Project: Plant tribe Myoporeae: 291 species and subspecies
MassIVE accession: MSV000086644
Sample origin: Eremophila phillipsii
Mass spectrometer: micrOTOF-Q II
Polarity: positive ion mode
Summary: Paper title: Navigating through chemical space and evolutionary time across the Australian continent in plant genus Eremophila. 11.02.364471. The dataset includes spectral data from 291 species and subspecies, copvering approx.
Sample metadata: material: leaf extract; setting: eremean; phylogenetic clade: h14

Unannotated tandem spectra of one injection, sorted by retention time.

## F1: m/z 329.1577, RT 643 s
strong (>30%): 159.080 161.097 175.074 189.092 201.130 203.106
medium (5-30%): 147.081 187.117 229.119 311.164

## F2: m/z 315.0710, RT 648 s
strong (>30%): 159.079 161.095 254.057 282.052 300.064
medium (5-30%): 145.066 173.092 203.070 205.085 283.053

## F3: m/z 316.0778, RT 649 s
strong (>30%): 254.056 282.054 283.057 300.065
medium (5-30%): 69.067 145.061 161.098 171.096 270.049 301.062

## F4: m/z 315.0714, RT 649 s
strong (>30%): 254.058 282.053 300.063
medium (5-30%): 69.068 159.080 161.097 171.079 203.074 205.092 283.057

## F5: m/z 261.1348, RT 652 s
strong (>30%): 161.095 187.075 205.089
medium (5-30%): 133.064 147.082 159.080 173.054 177.058 184.130 243.136

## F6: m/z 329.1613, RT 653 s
strong (>30%): 173.060 187.075 243.137
medium (5-30%): 188.078 215.140 244.138 255.140 259.095 269.189 273.113

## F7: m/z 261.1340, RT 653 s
strong (>30%): 161.096 187.077 205.088
medium (5-30%): 133.066 143.082 147.081 162.101 177.058 191.069 243.142

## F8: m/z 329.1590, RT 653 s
strong (>30%): 173.060 187.075 243.137
medium (5-30%): 159.080 188.081 201.093 213.089 244.139 259.096 273.112

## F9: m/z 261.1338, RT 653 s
strong (>30%): 161.097 187.075 205.085
medium (5-30%): 133.065 147.080 162.101 177.055 191.069 201.089 243.136

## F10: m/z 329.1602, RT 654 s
strong (>30%): 173.059 187.076 243.138
medium (5-30%): 145.065 159.082 188.080 213.088 244.141 259.096 273.111

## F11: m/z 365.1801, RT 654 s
strong (>30%): 161.095 187.075 205.088
medium (5-30%): 133.064 147.077 162.101 189.086 191.079 243.135 269.187

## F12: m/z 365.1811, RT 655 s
strong (>30%): 161.096 205.086
medium (5-30%): 133.065 147.077 187.075 189.088 191.073 213.124 243.142 269.194

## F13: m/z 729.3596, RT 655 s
strong (>30%): 161.095 205.086 217.160 261.149 329.174
medium (5-30%): 177.060 191.071 206.089 218.163 243.142

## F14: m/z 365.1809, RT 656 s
strong (>30%): 161.095 205.085
medium (5-30%): 133.063 147.078 159.082 162.100 187.077 191.071 269.190 315.195

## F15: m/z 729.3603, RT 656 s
strong (>30%): 161.096 191.070 205.088 217.160 261.150 329.179
medium (5-30%): 177.054 243.143 262.149 365.198

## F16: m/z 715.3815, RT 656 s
strong (>30%): 315.194 333.203
medium (5-30%): 161.097 177.055 205.087 217.158 261.148 316.202 329.176 334.212

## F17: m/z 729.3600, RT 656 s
strong (>30%): 161.097 191.070 205.086 217.158 261.147 329.175
medium (5-30%): 177.055 218.159 243.137 269.185

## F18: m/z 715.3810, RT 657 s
strong (>30%): 315.197 333.206
medium (5-30%): 161.099 191.067 205.086 217.160 261.150 316.198 329.172 334.211

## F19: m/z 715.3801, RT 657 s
strong (>30%): 315.196 333.206
medium (5-30%): 161.097 191.072 205.086 217.160 261.147 316.197 329.167 334.213

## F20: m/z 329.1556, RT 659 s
strong (>30%): 173.061 187.076 243.138
medium (5-30%): 145.068 159.081 188.082 213.090 255.133 259.096 273.109

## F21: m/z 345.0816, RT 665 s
strong (>30%): 330.074
medium (5-30%): 243.133 271.128 311.158 331.078
weak (<5%): 169.015 259.130 315.050 329.066 329.171

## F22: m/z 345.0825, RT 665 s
strong (>30%): 330.074
medium (5-30%): 331.076
weak (<5%): 168.003 271.131 315.051 329.065 332.080

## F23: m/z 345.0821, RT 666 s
strong (>30%): 330.073
medium (5-30%): 331.077
weak (<5%): 169.013 329.063 332.078

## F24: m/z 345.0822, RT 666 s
strong (>30%): 330.074
medium (5-30%): 331.076
weak (<5%): 169.013 329.066 332.082

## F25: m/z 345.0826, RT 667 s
strong (>30%): 330.074
medium (5-30%): 331.076
weak (<5%): 329.066

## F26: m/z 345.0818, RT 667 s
strong (>30%): 330.074
medium (5-30%): 331.078
weak (<5%): 329.065 332.079

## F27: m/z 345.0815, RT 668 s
strong (>30%): 330.074
medium (5-30%): 331.078
weak (<5%): 329.066 332.082

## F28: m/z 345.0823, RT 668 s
strong (>30%): 330.074
medium (5-30%): 331.077
weak (<5%): 329.065 332.078

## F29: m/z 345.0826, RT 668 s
strong (>30%): 330.073
medium (5-30%): 331.077
weak (<5%): 329.064 332.079

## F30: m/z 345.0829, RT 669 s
strong (>30%): 330.074
medium (5-30%): 331.077
weak (<5%): 312.064 329.067
